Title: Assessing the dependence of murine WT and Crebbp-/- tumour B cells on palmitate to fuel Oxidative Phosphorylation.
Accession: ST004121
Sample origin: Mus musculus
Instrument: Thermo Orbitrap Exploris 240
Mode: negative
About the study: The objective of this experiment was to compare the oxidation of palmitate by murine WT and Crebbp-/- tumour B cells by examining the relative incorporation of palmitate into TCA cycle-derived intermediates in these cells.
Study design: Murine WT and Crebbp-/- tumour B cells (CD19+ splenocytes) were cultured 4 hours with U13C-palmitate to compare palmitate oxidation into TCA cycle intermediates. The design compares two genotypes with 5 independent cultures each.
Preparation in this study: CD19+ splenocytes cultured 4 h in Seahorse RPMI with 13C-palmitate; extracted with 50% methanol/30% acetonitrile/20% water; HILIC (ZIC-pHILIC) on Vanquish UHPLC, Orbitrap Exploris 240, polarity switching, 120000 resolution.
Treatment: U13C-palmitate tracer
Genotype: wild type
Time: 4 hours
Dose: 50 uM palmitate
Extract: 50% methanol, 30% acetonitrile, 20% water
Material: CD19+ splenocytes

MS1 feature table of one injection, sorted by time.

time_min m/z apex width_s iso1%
4.20 130.042 8.6e4 15 -
4.23 166.050 7.0e4 13 -
4.23 140.986 5.1e4 10 -
4.24 302.001 2.7e5 15 -
4.24 339.123 1.5e5 13 -
4.24 129.039 1.0e5 17 -
4.24 317.079 5.8e4 13 -
4.24 379.978 3.2e4 13 -
4.26 166.051 6.7e4 9 -
4.26 131.045 3.8e4 15 -
4.28 74.025 1.3e5 28 -
4.28 196.062 3.6e4 79 -
4.28 550.211 3.5e4 16 -
4.31 130.087 2.9e5 14 9
4.31 141.020 3.4e4 8 -
4.35 201.113 3.2e4 131 -
4.40 116.929 4.9e5 4 -
4.42 287.008 3.5e4 204 -
4.45 165.058 1.1e5 42 -
4.46 190.016 4.2e4 238 -
4.46 409.046 3.6e4 139 -
4.48 79.957 1.0e5 46 -
4.48 248.057 5.0e4 13 -
4.49 272.108 7.7e4 16 -
4.51 144.975 3.9e4 16 -
4.51 239.202 3.3e4 92 -
4.52 270.102 2.1e5 18 -
4.52 624.284 6.5e4 17 -
4.54 202.108 3.4e4 12 -
4.56 166.059 6.7e4 104 -
4.60 106.041 1.9e5 5 -
4.60 176.010 9.8e4 82 -
4.60 193.051 3.5e4 197 -
4.63 124.991 1.8e5 11 -
4.63 146.046 5.1e4 25 -
4.65 469.012 4.8e4 98 -
4.65 187.072 3.2e4 12 -
4.70 235.170 4.2e4 189 -
4.70 178.072 3.3e4 16 -
4.73 298.914 7.7e4 190 -
4.73 430.993 3.4e4 117 -
4.76 471.009 3.5e4 174 -
4.76 473.283 3.3e4 73 -
4.77 267.074 8.7e4 11 -
4.79 189.040 3.4e5 14 -
4.79 257.240 3.2e4 50 -
4.80 272.883 2.4e5 4 -
4.80 195.906 1.5e5 4 -
4.80 192.911 5.3e4 6 -
4.80 237.091 3.5e4 8 -
4.82 410.042 1.1e5 194 -
4.85 166.050 7.3e4 38 -
4.87 470.009 1.6e5 124 -
4.88 106.041 2.1e5 4 -
4.88 102.020 6.8e4 25 -
4.88 123.056 3.2e4 19 -
4.90 165.058 1.4e5 4 -
4.90 392.031 8.2e4 140 -
4.90 491.991 7.9e4 97 -
4.90 681.097 4.5e4 103 54
4.90 270.098 3.3e4 91 -
4.93 74.025 1.3e5 21 -
4.93 148.044 1.0e5 11 -
4.94 411.090 7.4e4 102 -
4.94 322.009 6.3e4 13 -
4.99 165.058 1.1e5 8 -
5.04 79.957 9.8e4 12 -
5.04 358.880 3.3e4 116 -
5.07 165.021 4.9e4 13 -
5.07 105.989 3.7e4 140 -
5.10 74.025 1.3e5 14 -
5.10 106.041 1.2e5 5 -
5.10 412.074 3.7e4 104 -
5.12 603.119 6.1e4 121 -
5.13 183.082 1.2e5 4 -
5.13 165.058 1.1e5 23 -
5.18 414.170 4.4e4 13 -
5.18 422.172 4.0e4 126 -
5.19 166.050 7.5e4 54 -
5.24 76.988 3.5e4 44 -
5.29 298.046 4.3e4 228 -
5.29 296.114 3.2e4 69 -
5.30 504.191 3.8e4 112 -
5.30 154.051 3.3e4 224 -
5.32 79.957 1.0e5 15 -
5.32 312.972 6.5e4 71 -
5.32 222.098 6.3e4 16 -
5.33 272.883 2.9e5 5 -
5.33 183.082 1.8e5 4 -
5.33 195.906 1.7e5 5 -
5.33 192.911 7.9e4 7 -
5.36 372.971 8.5e4 100 -
5.38 358.142 4.7e4 113 -
5.38 634.251 3.7e4 93 -
5.41 209.091 4.2e4 107 -
5.41 169.052 3.5e4 18 -
5.43 277.931 3.4e4 88 -
5.43 566.186 3.2e4 59 -
5.44 106.041 1.9e5 5 -
5.44 633.260 5.5e4 97 -
5.46 116.929 4.2e5 5 -
5.46 217.108 3.5e4 92 -
5.47 167.054 8.4e4 215 -
5.47 268.071 3.8e4 98 -
5.49 173.057 6.4e4 14 -
5.49 843.344 4.4e4 91 -
5.49 175.063 4.1e4 11 -
5.49 738.221 3.6e4 77 -
5.50 165.058 1.1e5 7 -
5.52 632.256 2.2e5 126 -
5.52 357.094 3.8e4 93 -
5.54 184.109 5.6e4 132 -
5.54 253.086 4.6e4 24 -
5.55 313.931 4.5e4 83 -
5.55 125.036 3.4e4 62 -
5.57 243.062 4.1e4 10 -
5.57 569.968 3.7e4 98 -
5.57 194.940 3.5e4 89 -
5.57 96.985 3.4e4 152 -
5.58 106.041 2.8e5 6 -
5.58 83.025 8.1e4 6 -
5.58 395.090 5.8e4 91 -
5.58 91.030 4.4e4 65 -
5.60 117.929 4.1e4 17 -
5.61 355.098 3.4e5 122 -
5.63 421.168 2.0e5 211 -
5.63 379.138 9.5e4 210 -
5.63 236.005 5.7e4 51 -
5.63 472.005 3.3e4 15 -
5.66 165.058 1.1e5 14 -
5.66 173.958 1.0e5 81 -
5.68 443.150 3.6e4 124 -
5.69 207.050 4.6e4 92 -
5.71 350.095 6.3e4 227 -
5.71 181.072 4.8e4 123 -
5.71 356.101 4.3e4 84 -
5.72 380.186 8.0e4 118 -
5.72 275.093 3.9e4 26 -
5.74 366.035 6.1e4 116 -
5.75 292.016 4.1e4 48 -
5.75 172.000 4.1e4 91 -
5.77 139.007 3.7e5 150 -
5.77 343.063 2.7e5 105 10
5.77 250.037 1.9e5 210 -
5.77 174.955 7.1e4 78 -
5.78 206.047 5.7e5 211 -
5.78 298.087 1.6e5 12 -
5.78 116.072 1.4e5 19 -
5.78 79.957 1.1e5 38 -
5.78 235.954 1.0e5 84 -
5.78 118.051 9.7e4 73 -
5.78 164.035 5.5e4 93 -
5.78 654.239 5.4e4 73 -
5.78 191.035 4.5e4 82 -
5.78 266.011 3.5e4 98 -
5.80 335.210 9.7e4 16 -
5.80 123.116 8.9e4 11 -
5.80 172.993 5.5e4 95 -
5.80 375.190 3.4e4 11 -
5.81 166.057 1.6e5 5 -
5.81 136.991 1.1e5 149 -
5.81 288.058 8.8e4 130 -
5.81 166.059 6.4e4 4 -
5.83 80.917 6.3e5 5 -
5.83 78.919 5.3e5 5 -
5.83 200.023 7.6e4 11 -
5.83 439.116 3.6e4 52 -
5.85 166.023 3.5e4 58 -
5.86 272.019 1.1e5 95 -
5.86 240.088 4.0e4 72 -
5.89 292.005 1.2e5 13 -
5.89 330.861 9.3e4 11 -
5.89 527.133 6.0e4 73 -
5.89 222.765 5.2e4 13 -
5.89 269.961 4.7e4 12 -
5.89 255.882 4.6e4 13 -
5.89 267.962 3.3e4 13 -
5.91 254.882 4.1e5 12 -
5.91 252.884 4.0e5 12 -
5.91 270.946 4.0e5 13 8
5.91 74.025 1.4e5 50 -
5.91 165.058 1.2e5 8 -
5.91 304.680 8.7e4 9 -
5.91 463.127 8.4e4 12 -
5.91 290.029 8.1e4 124 -
5.91 90.971 4.0e4 65 -
5.91 271.960 4.0e4 7 -
5.92 142.917 1.9e5 13 -
5.92 140.919 1.8e5 12 -
5.92 290.007 1.3e5 13 -
5.92 306.678 7.4e4 8 -
5.92 302.683 6.6e4 9 -
5.92 254.933 5.6e4 13 -
5.92 252.935 5.1e4 13 -
5.92 253.884 4.2e4 11 -
5.94 332.859 1.1e5 12 -
5.94 461.129 8.5e4 13 -
5.94 224.763 3.8e4 13 -
5.94 499.146 3.5e4 93 -
5.97 166.050 7.5e4 35 -
5.97 312.011 7.4e4 86 -
5.97 122.968 4.7e4 110 -
5.97 235.170 3.2e4 22 -
5.99 166.050 6.7e4 23 -
6.00 151.061 8.5e4 11 -
6.03 254.015 1.6e5 41 -
6.03 166.057 1.2e5 4 -
6.03 97.041 4.6e4 81 -
6.05 399.124 7.6e4 97 -
6.05 333.012 4.0e4 10 -
6.05 284.024 3.5e4 25 -
6.05 181.087 3.2e4 129 -
6.06 114.056 5.2e5 10 -
6.06 154.947 1.7e5 86 -
6.06 106.041 1.3e5 10 -
6.06 165.058 1.0e5 12 -
6.06 288.021 7.6e4 9 -
6.06 505.151 5.8e4 91 -
6.08 325.144 9.6e4 9 -
6.08 610.212 4.2e4 94 -
6.10 165.019 3.1e5 104 -
6.10 96.977 1.1e5 184 -
6.10 168.059 5.3e4 216 -
6.11 115.059 3.3e4 12 -
6.19 272.883 1.2e5 5 -
6.19 226.010 9.5e4 7 -
6.19 435.101 7.8e4 7 -
6.19 264.005 5.8e4 6 -
6.19 479.127 4.6e4 5 -
6.20 224.013 3.3e5 7 -
6.20 165.058 1.2e5 11 -
6.20 179.035 3.9e4 66 -
6.20 437.098 3.2e4 6 -
6.22 172.830 3.1e5 13 14
6.22 86.000 4.5e4 128 -
6.22 141.020 3.3e4 24 -
6.22 137.987 3.2e4 49 -
6.24 176.826 6.0e4 13 -
6.24 130.023 3.7e4 76 -
6.25 170.833 6.0e5 14 -
6.25 208.986 3.9e5 17 8
6.25 168.836 3.8e5 14 -
6.25 167.837 2.8e5 18 -
6.25 169.834 2.4e5 15 -
6.25 670.229 1.0e5 14 23
6.25 172.832 9.6e4 14 -
6.25 311.114 8.6e4 15 -
6.25 189.004 6.8e4 8 -
6.25 326.125 5.3e4 11 -
6.25 542.007 4.6e4 8 -
6.25 173.829 3.9e4 18 -
6.25 169.051 3.2e4 47 -
6.25 523.996 3.2e4 9 -
6.27 668.233 2.0e5 15 -
6.27 171.832 1.1e5 16 -
6.27 133.051 9.6e4 46 -
6.27 726.192 9.4e4 14 -
6.27 308.057 8.3e4 70 -
6.27 329.124 6.7e4 24 -
6.27 206.031 6.5e4 13 -
6.27 293.997 6.4e4 11 -
6.27 244.119 6.1e4 81 -
6.27 422.159 5.9e4 12 -
6.27 216.088 5.8e4 17 -
6.27 190.036 4.7e4 21 -
6.27 189.077 4.5e4 58 -
6.27 192.023 4.4e4 42 -
6.27 325.156 3.7e4 5 -
6.27 145.014 3.2e4 31 -
6.28 294.993 2.1e5 11 -
6.28 310.130 1.5e5 26 -
6.28 243.087 1.1e5 25 -
6.28 217.048 5.5e4 14 -
6.28 189.040 4.2e4 29 -
6.28 446.019 4.0e4 7 -
6.28 329.153 3.9e4 11 -
6.28 631.021 3.8e4 9 -
6.28 330.166 3.5e4 6 -
6.30 130.957 1.6e5 10 -
6.30 212.928 1.3e5 12 -
6.30 273.101 9.3e4 11 -
6.30 728.188 9.2e4 13 -
6.30 181.062 5.8e4 16 -
6.30 259.082 4.0e4 14 -
6.30 186.077 4.0e4 38 -
6.30 244.023 3.3e4 6 -
6.30 269.016 3.3e4 33 -
6.31 457.145 6.1e5 17 18
6.31 209.934 5.7e5 12 16
6.31 232.925 5.0e5 13 -
6.31 226.013 1.9e5 14 -
6.31 289.909 1.2e5 10 -
6.31 268.901 1.0e5 9 -
6.31 229.072 1.0e5 17 -
6.31 328.168 9.7e4 13 -
6.31 365.968 8.1e4 15 -
6.31 366.886 6.3e4 9 -
6.31 270.898 5.6e4 10 -
6.31 195.051 5.6e4 17 -
6.31 201.040 4.7e4 15 -
6.31 669.236 4.4e4 13 -
6.31 203.056 3.7e4 140 -
6.31 275.098 3.6e4 9 -
6.31 217.108 3.4e4 11 -
6.31 635.015 3.3e4 6 -
6.33 288.909 6.4e5 11 -
6.33 304.016 6.3e5 17 -
6.33 515.104 3.8e5 16 18
6.33 287.912 2.5e5 9 -
6.33 363.971 2.0e5 15 -
6.33 575.059 1.5e5 14 -
6.33 188.093 1.2e5 14 -
6.33 364.889 9.7e4 12 -
6.33 334.913 8.6e4 14 -
6.33 233.924 8.6e4 11 -
6.33 290.906 7.5e4 6 -
6.33 132.954 7.2e4 11 -
6.33 577.056 6.8e4 12 -
6.33 319.990 6.7e4 16 -
6.33 234.921 6.6e4 7 -
6.33 786.147 5.9e4 9 -
6.33 164.840 5.3e4 9 -
6.33 321.987 5.1e4 17 -
6.33 379.945 4.3e4 14 -
6.33 87.020 4.3e4 115 -
6.33 438.169 3.7e4 8 -
6.33 338.895 3.6e4 12 -
6.33 152.884 3.6e4 11 -
6.33 310.902 3.3e4 7 -
6.33 154.062 3.2e4 34 -
6.34 306.013 5.1e5 16 8
6.34 329.923 5.0e5 16 -
6.34 276.932 4.8e5 16 -
6.34 336.898 2.9e5 14 -
6.34 249.058 2.2e5 26 -
6.34 573.062 1.4e5 13 -
6.34 277.931 9.5e4 14 -
6.34 519.097 8.9e4 10 -
6.34 239.004 8.5e4 9 -
6.34 228.009 8.4e4 16 -
6.34 421.930 7.7e4 13 -
6.34 303.086 6.5e4 10 -
6.34 633.018 5.8e4 11 -
6.34 146.046 5.2e4 13 -
6.34 246.065 4.4e4 6 -
6.34 327.109 4.2e4 10 -
6.34 379.909 4.0e4 12 -
6.34 533.075 3.6e4 10 -
6.36 135.030 5.2e5 9 -
6.36 311.912 4.6e5 14 -
6.36 275.935 1.2e5 17 -
6.36 335.902 7.8e4 16 -
6.36 259.921 6.3e4 13 -
6.36 278.928 5.6e4 11 -
6.36 531.078 3.7e4 10 -
6.36 389.889 3.5e4 6 -
6.37 361.974 2.2e5 15 -
6.37 205.075 1.6e5 17 -
6.37 390.885 1.2e5 11 38
6.37 257.925 9.7e4 16 -
6.37 356.915 6.8e4 14 -
6.37 419.933 5.7e4 14 -
6.37 108.902 4.8e4 23 -
6.37 449.113 4.7e4 7 -
6.37 423.927 4.6e4 13 -
6.37 150.887 4.2e4 15 -
6.37 433.896 3.7e4 13 -
6.37 174.077 3.2e4 11 -
6.39 215.033 4.0e5 17 9
6.39 258.921 3.4e5 17 -
6.39 180.067 2.0e5 10 -
6.39 406.902 1.4e5 11 -
6.39 174.947 1.1e5 13 -
6.39 337.898 6.6e4 15 -
6.39 207.072 6.4e4 14 -
6.39 247.057 6.4e4 21 -
6.39 134.943 4.7e4 20 -
6.39 305.019 4.4e4 19 -
6.39 192.020 4.2e4 7 -
6.39 155.911 4.1e4 12 -
6.39 396.865 3.9e4 11 -
6.39 347.138 3.9e4 15 -
6.39 134.866 3.6e4 42 -
6.39 260.017 3.6e4 6 -
6.39 229.001 3.2e4 7 -
6.40 178.054 8.0e4 32 -
6.40 380.905 7.7e4 13 -
6.40 332.923 4.4e4 12 -
6.40 223.044 4.3e4 9 -
6.40 260.918 3.7e4 11 -
6.40 377.948 3.6e4 10 -
6.42 156.043 4.3e5 8 -
6.42 224.040 2.1e5 8 -
6.42 165.058 9.6e4 12 -
6.42 440.872 6.7e4 15 -
6.42 302.018 6.3e4 7 -
6.42 78.959 6.2e4 14 -
6.42 236.928 6.0e4 23 -
6.42 171.832 6.0e4 11 -
6.42 233.935 5.3e4 20 -
